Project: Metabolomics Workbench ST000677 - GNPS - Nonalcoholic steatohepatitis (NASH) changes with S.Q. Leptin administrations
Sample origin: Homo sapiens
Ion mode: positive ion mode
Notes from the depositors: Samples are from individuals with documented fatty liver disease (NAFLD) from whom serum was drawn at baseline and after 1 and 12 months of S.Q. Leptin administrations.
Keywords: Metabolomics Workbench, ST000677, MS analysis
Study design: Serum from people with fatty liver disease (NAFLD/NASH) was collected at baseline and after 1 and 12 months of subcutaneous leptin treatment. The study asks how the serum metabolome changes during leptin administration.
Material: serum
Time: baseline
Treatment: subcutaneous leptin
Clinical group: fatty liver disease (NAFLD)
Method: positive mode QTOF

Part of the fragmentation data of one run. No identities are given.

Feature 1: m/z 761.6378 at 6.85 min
759.162 (21), 578.521 (3), 497.344 (5), 496.340 (4), 185.075 (40), 184.962 (7), 184.856 (4), 184.073 (100), 125.000 (10), 86.097 (4)

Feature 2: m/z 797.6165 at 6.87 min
797.611 (100), 780.589 (1), 608.570 (11), 607.570 (1), 186.078 (2), 185.076 (3), 184.073 (11)

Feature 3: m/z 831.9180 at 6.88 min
811.611 (63), 810.605 (50), 786.598 (14), 773.598 (29), 772.543 (16), 744.586 (11), 649.509 (12), 648.499 (13), 185.075 (16), 184.072 (100)

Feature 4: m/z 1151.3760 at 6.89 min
784.561 (3), 783.589 (4), 783.559 (6), 782.570 (100), 780.096 (2), 761.580 (5), 760.587 (75), 723.496 (9), 184.073 (6)

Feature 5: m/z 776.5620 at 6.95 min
776.566 (100), 760.585 (1), 635.543 (11), 510.325 (1), 416.292 (3), 390.279 (6), 387.291 (15), 361.271 (4), 185.077 (1), 184.072 (5)

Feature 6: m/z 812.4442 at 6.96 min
810.020 (9), 186.078 (16), 185.076 (41), 184.073 (100), 125.000 (5)

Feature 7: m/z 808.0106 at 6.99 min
806.002 (9), 788.616 (20), 787.598 (100), 786.600 (81), 749.505 (70), 625.520 (49), 603.534 (11), 185.073 (8), 184.072 (82), 146.980 (6)

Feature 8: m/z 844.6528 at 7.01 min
844.653 (27), 786.603 (100), 184.073 (11)

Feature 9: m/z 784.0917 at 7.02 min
782.096 (3), 185.077 (3), 184.073 (100), 124.998 (2)

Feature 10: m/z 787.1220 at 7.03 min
784.092 (6), 524.369 (4), 185.075 (6), 184.073 (100), 125.000 (9), 86.097 (4)

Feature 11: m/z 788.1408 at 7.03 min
785.096 (4), 186.077 (3), 185.076 (29), 184.073 (100), 125.000 (7), 86.098 (3)

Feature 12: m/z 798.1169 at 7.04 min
788.604 (4), 787.605 (82), 786.597 (100), 750.515 (9), 749.509 (14), 626.518 (7), 625.514 (10), 502.329 (3), 185.076 (5), 184.073 (50)
